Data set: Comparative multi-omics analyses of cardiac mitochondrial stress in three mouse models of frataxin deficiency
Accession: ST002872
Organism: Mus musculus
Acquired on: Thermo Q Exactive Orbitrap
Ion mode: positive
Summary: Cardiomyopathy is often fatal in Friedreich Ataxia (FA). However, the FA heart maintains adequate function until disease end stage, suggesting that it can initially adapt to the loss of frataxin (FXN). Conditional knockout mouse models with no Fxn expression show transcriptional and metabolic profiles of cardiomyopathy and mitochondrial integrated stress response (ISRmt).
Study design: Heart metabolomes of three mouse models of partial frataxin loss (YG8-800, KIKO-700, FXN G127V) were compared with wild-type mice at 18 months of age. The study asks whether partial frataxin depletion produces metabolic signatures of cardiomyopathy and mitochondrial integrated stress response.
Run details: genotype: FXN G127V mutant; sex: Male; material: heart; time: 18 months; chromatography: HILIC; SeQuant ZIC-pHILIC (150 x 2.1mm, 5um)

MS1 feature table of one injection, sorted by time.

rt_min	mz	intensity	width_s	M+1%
11.82	103.087	1.4e5	381	-
11.82	256.093	1.0e5	12	-
11.82	147.113	7.5e4	36	-
11.82	204.134	6.1e4	15	-
11.82	98.060	5.3e4	369	-
11.82	219.098	4.3e4	39	-
11.82	89.115	4.1e4	350	-
11.82	261.121	3.7e4	14	-
11.82	122.077	3.6e4	116	-
11.82	328.075	3.5e4	9	-
11.82	106.086	2.9e4	258	-
11.82	130.123	2.6e4	31	-
11.82	297.968	2.5e4	5	-
11.82	122.071	2.4e4	14	-
11.82	114.072	2.3e4	9	-
11.84	250.051	1.6e5	28	-
11.84	151.087	1.4e5	34	-
11.84	333.028	1.4e5	13	-
11.84	232.141	1.4e5	17	-
11.84	482.032	3.5e4	9	-
11.84	169.986	3.5e4	23	-
11.84	466.054	3.1e4	5	-
11.84	192.066	2.4e4	9	-
11.86	527.159	1.7e5	14	-
11.86	259.051	3.8e4	14	-
11.86	193.983	3.7e4	13	-
11.86	198.085	3.5e4	5	-
11.86	355.010	3.3e4	8	-
11.86	313.022	3.2e4	9	-
11.86	212.053	2.8e4	9	-
11.88	169.058	1.1e5	10	-
11.88	318.202	8.0e4	13	-
11.88	522.204	6.7e4	25	-
11.88	271.046	6.3e4	10	-
11.88	199.991	5.5e4	10	-
11.88	336.078	5.4e4	5	-
11.88	332.095	4.9e4	9	-
11.88	238.017	4.6e4	6	-
11.88	142.948	2.9e4	8	-
11.90	146.165	1.7e5	41	-
11.90	189.160	4.8e4	17	-
11.90	190.119	4.5e4	14	-
11.90	133.105	4.0e4	369	-
11.90	128.954	3.7e4	5	-
11.90	173.092	3.2e4	33	-
11.90	193.002	2.7e4	5	-
11.90	203.223	2.3e4	8	-
11.90	393.299	2.3e4	6	-
11.93	206.654	1.3e5	9	-
11.93	144.102	1.0e5	22	-
11.93	222.005	5.7e4	6	-
11.93	344.006	5.3e4	5	-
11.93	184.090	4.4e4	42	-
11.93	263.061	3.8e4	6	-
11.93	324.046	2.9e4	14	-
11.95	216.985	3.2e5	8	-
11.95	333.169	8.0e4	28	-
11.95	290.146	7.5e4	12	-
11.95	284.086	7.1e4	13	-
11.95	89.071	6.6e4	359	-
11.95	562.096	2.8e4	8	-
11.95	74.071	2.5e4	18	-
11.97	542.068	6.7e4	14	-
11.97	247.140	4.5e4	14	-
11.97	410.981	3.6e4	5	-
11.97	404.962	3.2e4	14	-
11.97	185.990	2.6e4	6	-
11.97	114.111	2.5e4	28	-
11.97	125.090	2.4e4	6	-
11.97	94.065	2.3e4	5	-
11.99	388.998	1.9e5	17	-
11.99	292.103	1.4e5	10	-
11.99	470.144	6.1e4	20	-
11.99	326.102	4.5e4	14	-
11.99	406.091	4.0e4	14	-
11.99	282.035	3.1e4	9	-
11.99	284.197	2.9e4	13	-
12.01	202.071	2.3e5	10	-
12.01	306.059	1.6e5	11	-
12.01	470.048	1.4e5	17	-
12.01	561.014	1.3e5	13	-
12.01	382.982	1.1e5	15	-
12.01	276.156	7.9e4	23	-
12.01	302.064	7.7e4	15	-
12.01	367.004	7.4e4	17	-
12.01	530.019	7.4e4	14	-
12.01	252.073	7.4e4	10	-
12.01	358.004	5.2e4	17	-
12.01	284.054	4.5e4	18	-
12.01	232.037	3.2e4	14	-
12.01	393.014	2.8e4	6	-
12.01	388.986	2.7e4	8	-
12.01	306.076	2.7e4	13	-
12.01	179.049	2.7e4	14	-
12.03	219.134	2.0e5	14	-
12.03	260.053	1.8e5	10	-
12.03	539.032	1.1e5	11	-
12.03	554.996	8.5e4	13	-
12.03	173.015	6.8e4	9	-
12.03	116.011	6.5e4	14	-
12.03	251.994	5.7e4	17	-
12.03	155.010	5.2e4	14	-
12.03	194.103	4.8e4	36	-
12.03	524.001	4.4e4	11	-
12.03	186.087	4.3e4	77	-
12.03	277.139	4.2e4	11	-
12.03	335.135	4.2e4	14	-
12.03	368.993	4.0e4	10	-
12.03	425.022	3.6e4	11	-
12.03	142.022	3.3e4	13	-
12.03	170.081	3.3e4	352	-
12.03	162.066	2.8e4	331	-
12.03	356.087	2.7e4	9	-
12.05	508.037	2.2e5	13	-
12.05	164.008	2.0e5	19	-
12.05	455.060	1.4e5	10	-
12.05	205.035	1.1e5	15	-
12.05	517.049	1.1e5	9	-
12.05	477.042	6.3e4	13	-
12.05	320.074	5.9e4	11	-
12.05	174.076	5.2e4	35	-
12.05	312.016	4.9e4	18	-
12.05	509.998	4.1e4	9	-
12.05	424.065	3.9e4	8	-
12.05	210.977	3.8e4	10	-
12.05	702.033	3.6e4	10	-
12.05	727.010	3.4e4	9	-
12.05	711.037	3.4e4	8	-
12.05	696.015	2.8e4	9	-
12.05	161.092	2.7e4	28	-
12.07	242.079	3.4e5	11	9
12.07	214.048	2.7e5	19	-
12.07	486.054	2.1e5	10	-
12.07	293.021	9.2e4	18	-
12.07	253.008	6.6e4	14	-
12.07	353.114	5.6e4	19	-
12.07	680.047	4.8e4	11	-
12.07	136.112	4.4e4	354	-
12.07	298.036	4.1e4	15	-
12.07	327.024	3.6e4	8	-
12.07	390.962	3.5e4	9	-
12.07	231.027	3.2e4	10	-
12.07	627.074	3.2e4	8	-
12.07	467.127	3.2e4	9	-
12.07	649.057	3.1e4	8	-
12.07	247.048	3.0e4	8	-
12.07	353.021	3.0e4	8	-
12.07	658.068	2.8e4	5	-
12.07	181.037	2.7e4	8	-
12.07	143.024	2.3e4	8	-
12.10	220.082	1.9e5	13	-
12.10	218.079	1.1e5	10	-
12.10	257.000	8.0e4	18	-
12.10	701.099	6.1e4	11	-
12.10	296.038	5.9e4	18	-
12.10	276.084	5.0e4	10	-
12.10	250.998	4.7e4	14	-
12.10	277.043	3.8e4	17	-
12.10	132.082	3.2e4	11	-
12.10	191.111	3.0e4	115	-
12.10	151.050	2.8e4	32	-
12.10	172.133	2.7e4	344	-
12.10	183.113	2.4e4	326	-
12.12	191.066	1.7e5	17	-
12.12	255.065	1.2e5	17	-
12.12	205.082	9.4e4	29	-
12.12	173.029	6.7e4	11	-
12.12	508.171	6.3e4	13	-
12.12	235.093	5.9e4	13	-
12.12	274.103	4.1e4	13	-
12.12	156.138	4.1e4	361	-
12.12	142.032	3.9e4	14	-
12.12	187.071	3.8e4	11	-
12.12	539.015	2.5e4	11	-
12.12	248.097	2.5e4	9	-
12.12	732.094	2.5e4	8	-
12.14	450.128	1.9e5	15	15
12.14	176.056	9.8e4	14	-
12.14	582.062	6.0e4	14	-
12.14	267.024	5.4e4	11	-
12.14	191.011	4.1e4	9	-
12.14	467.155	3.9e4	14	-
12.14	209.021	3.2e4	13	-
12.14	188.128	3.1e4	34	-
12.14	591.147	3.1e4	8	-
12.16	184.028	6.4e4	15	-
12.16	339.070	4.7e4	13	-
12.16	386.062	3.8e4	10	-
12.16	178.123	3.6e4	355	-
12.16	472.110	3.2e4	10	-
12.16	158.045	2.5e4	6	-
12.18	497.057	1.3e5	9	-
12.18	223.075	5.6e4	14	-
12.18	466.063	5.6e4	12	-
12.18	212.031	4.2e4	14	-
12.18	203.126	2.6e4	12	-
12.18	122.071	2.5e4	38	-
12.18	198.037	2.4e4	9	-
12.20	406.039	2.5e5	8	-
12.20	384.057	2.1e5	9	-
12.20	315.059	5.0e4	10	-
12.20	519.040	4.1e4	6	-
12.20	262.140	3.8e4	31	-
12.22	375.044	6.3e4	13	-
12.22	334.090	3.5e4	12	-
12.22	134.060	2.2e4	22	-
12.24	216.015	1.5e5	13	-
12.24	536.080	8.9e4	10	-
12.24	347.025	5.9e4	15	-
12.24	622.034	4.5e4	13	-
12.24	558.062	3.4e4	8	-
12.24	345.250	3.1e4	17	-
12.24	178.036	2.9e4	339	-
12.24	122.078	2.7e4	19	-
12.27	342.070	1.1e5	12	-
12.27	260.197	9.8e4	20	-
12.27	445.061	9.3e4	12	25
12.27	337.172	7.1e4	18	-
12.27	468.126	6.8e4	12	-
12.27	600.052	6.0e4	13	-
12.27	261.120	4.5e4	15	-
12.27	237.996	4.1e4	13	-
12.27	158.165	4.1e4	20	-
12.27	634.116	3.8e4	6	-
12.27	136.048	3.7e4	14	-
12.27	519.128	3.5e4	9	-
12.27	285.121	3.0e4	14	-
12.27	112.059	2.2e4	23	-
12.27	198.124	2.2e4	14	-
12.29	213.040	1.4e5	13	-
12.29	850.109	5.4e4	9	-
12.29	194.033	5.1e4	12	-
12.29	559.107	4.3e4	12	-
12.29	184.046	3.0e4	43	-
12.29	186.113	3.0e4	325	-
12.29	220.118	2.9e4	96	-
12.29	780.093	2.9e4	8	-
12.29	591.040	2.7e4	14	-
12.29	343.165	2.7e4	8	-
12.29	332.043	2.4e4	6	-
12.31	423.131	1.1e5	10	-
12.31	569.057	1.1e5	18	-
12.31	661.056	9.0e4	10	-
12.31	333.169	8.6e4	21	-
12.31	195.017	7.5e4	13	-
12.31	322.074	6.2e4	17	-
12.31	212.052	4.9e4	14	-
12.31	290.021	3.5e4	9	-
12.31	214.099	3.4e4	37	-
12.31	210.076	3.4e4	56	-
12.31	173.129	2.8e4	350	-
12.31	212.057	2.5e4	9	-
12.33	159.113	1.5e5	420	-
12.33	262.051	7.4e4	17	-
12.33	194.049	5.4e4	12	-
12.33	327.029	4.7e4	13	-
12.33	752.073	4.4e4	10	-
12.33	164.092	4.1e4	185	-
12.33	296.098	3.9e4	19	-
12.33	150.078	3.8e4	355	-
12.33	819.125	3.8e4	8	-
12.33	526.006	3.3e4	12	-
12.33	212.085	3.1e4	59	-
12.33	456.078	3.1e4	12	-
12.33	246.046	2.9e4	12	-
12.33	113.060	2.4e4	14	-
12.33	160.133	2.4e4	59	-
12.33	685.204	2.3e4	31	-
12.33	125.090	2.3e4	10	-
12.35	855.067	1.8e5	13	26
12.35	510.028	9.2e4	15	22
12.35	639.124	3.8e4	20	-
12.35	452.085	3.5e4	8	-
12.35	122.085	2.5e4	14	-
12.35	181.061	2.2e4	19	-
12.37	615.155	1.4e5	14	24
12.37	389.132	1.3e5	15	-
12.37	491.033	9.2e4	15	-
12.37	877.048	5.1e4	13	-
12.37	279.072	4.9e4	31	-
12.37	684.120	4.4e4	13	-
12.37	188.092	3.2e4	343	-
12.37	284.197	2.9e4	14	-
12.39	262.069	9.8e4	14	-
12.39	422.036	5.8e4	17	-
12.39	668.079	5.7e4	10	-
12.39	507.011	3.6e4	14	-
12.39	315.159	3.1e4	18	-
12.39	309.166	2.5e4	8	-
12.41	625.116	2.1e5	14	23
12.41	263.031	7.7e4	12	-
12.41	222.005	3.8e4	18	-
12.41	237.054	3.1e4	5	-
12.41	672.072	2.9e4	9	-
12.41	184.097	2.3e4	138	-
12.41	87.055	2.2e4	8	-
12.44	472.001	7.9e4	14	-
12.44	157.097	4.1e4	358	-
12.44	405.010	4.0e4	14	-
12.44	74.071	2.8e4	20	-
12.44	130.098	2.5e4	57	-
12.46	335.074	1.7e5	14	-
12.46	630.072	1.3e5	14	24
12.46	270.148	5.2e4	21	-
12.46	393.019	3.6e4	5	-
12.46	294.228	3.6e4	348	-
12.46	777.088	2.5e4	9	-
12.46	176.082	2.3e4	17	-
12.46	202.144	2.2e4	8	-
12.48	205.155	1.4e5	8	-
12.48	469.050	6.7e4	11	-
12.48	166.053	5.5e4	6	-
12.48	798.066	3.9e4	9	-
12.48	874.098	3.7e4	9	-
12.48	652.053	3.3e4	9	-
12.48	114.111	2.3e4	9	-
12.48	161.092	2.3e4	5	-
12.50	177.087	6.2e4	24	-
12.50	239.034	2.4e4	5	-
12.50	193.097	2.3e4	14	-
12.52	776.084	1.0e5	11	-
12.52	484.277	5.3e4	15	-
12.52	795.115	2.9e4	6	-
12.54	250.092	7.7e4	17	-
12.54	706.067	4.1e4	6	-
12.54	490.996	3.8e4	9	-
12.54	272.088	2.9e4	17	-
12.54	142.061	2.4e4	302	-
12.56	144.066	1.9e5	24	-
12.56	168.066	1.2e5	14	-
12.56	195.003	1.1e5	20	-
12.56	346.041	1.1e5	20	-
12.56	364.100	1.0e5	10	-
12.56	490.074	8.2e4	8	-
12.56	142.086	7.1e4	55	-
12.56	697.102	6.6e4	10	-
12.56	226.038	4.3e4	10	-
12.56	344.086	3.6e4	8	-
12.56	178.073	3.3e4	32	-
12.56	645.959	2.6e4	10	-
12.56	243.074	2.6e4	10	-
12.56	173.092	2.6e4	306	-
12.56	150.058	2.5e4	144	-
12.58	487.117	1.9e5	13	16
12.58	239.139	1.5e5	45	18
12.58	253.009	8.4e4	14	-
12.58	447.033	7.9e4	8	-
12.58	401.061	6.7e4	13	-
12.58	221.077	5.1e4	13	-
12.58	247.048	3.6e4	40	-
12.58	526.015	2.8e4	9	-
12.58	228.123	2.5e4	35	-
12.61	191.066	2.4e5	13	-
12.61	247.094	2.3e5	23	10
12.61	202.108	1.0e5	15	-
12.61	241.155	4.9e4	355	-
12.61	248.053	4.6e4	14	-
12.61	666.930	3.4e4	5	-
12.61	212.087	2.8e4	32	-
12.63	300.084	2.3e5	10	-
12.63	146.980	1.3e5	50	-
12.63	231.027	5.5e4	13	-
12.63	114.062	3.7e4	237	-
12.63	97.028	3.6e4	19	-
12.63	459.903	3.4e4	11	-
12.63	507.919	3.0e4	8	-
12.65	213.016	5.5e4	13	-
12.65	613.160	2.7e4	8	-
12.65	311.964	2.6e4	9	-
12.67	192.033	2.7e5	13	-
12.67	140.011	2.3e5	16	-
12.67	98.984	1.4e5	15	-
12.67	196.961	1.0e5	13	-
12.67	353.921	6.4e4	14	-
12.67	227.100	6.3e4	15	-
12.67	180.087	5.6e4	19	-
12.67	146.027	4.3e4	13	-
12.67	414.897	3.9e4	18	-
12.67	392.915	2.8e4	10	-
12.67	88.039	2.6e4	13	-
12.67	209.092	2.2e4	11	-
12.69	438.843	2.8e5	15	-
12.69	414.884	2.1e5	26	15
12.69	433.887	1.8e5	13	-
12.69	336.894	1.5e5	15	-
12.69	430.862	1.5e5	33	-
12.69	373.912	1.5e5	44	-
12.69	116.011	1.3e5	14	-
12.69	357.934	1.2e5	44	17
12.69	218.943	5.0e4	18	-
12.69	400.901	5.0e4	13	-
12.69	123.044	3.6e4	11	-
12.69	294.938	3.4e4	9	-
12.69	161.993	3.2e4	17	-
12.69	470.144	3.2e4	9	-
12.69	212.033	3.1e4	10	-
12.69	508.004	2.6e4	13	-
12.69	332.885	2.3e4	36	-
12.71	528.840	5.8e4	22	-
12.71	242.043	5.3e4	13	-
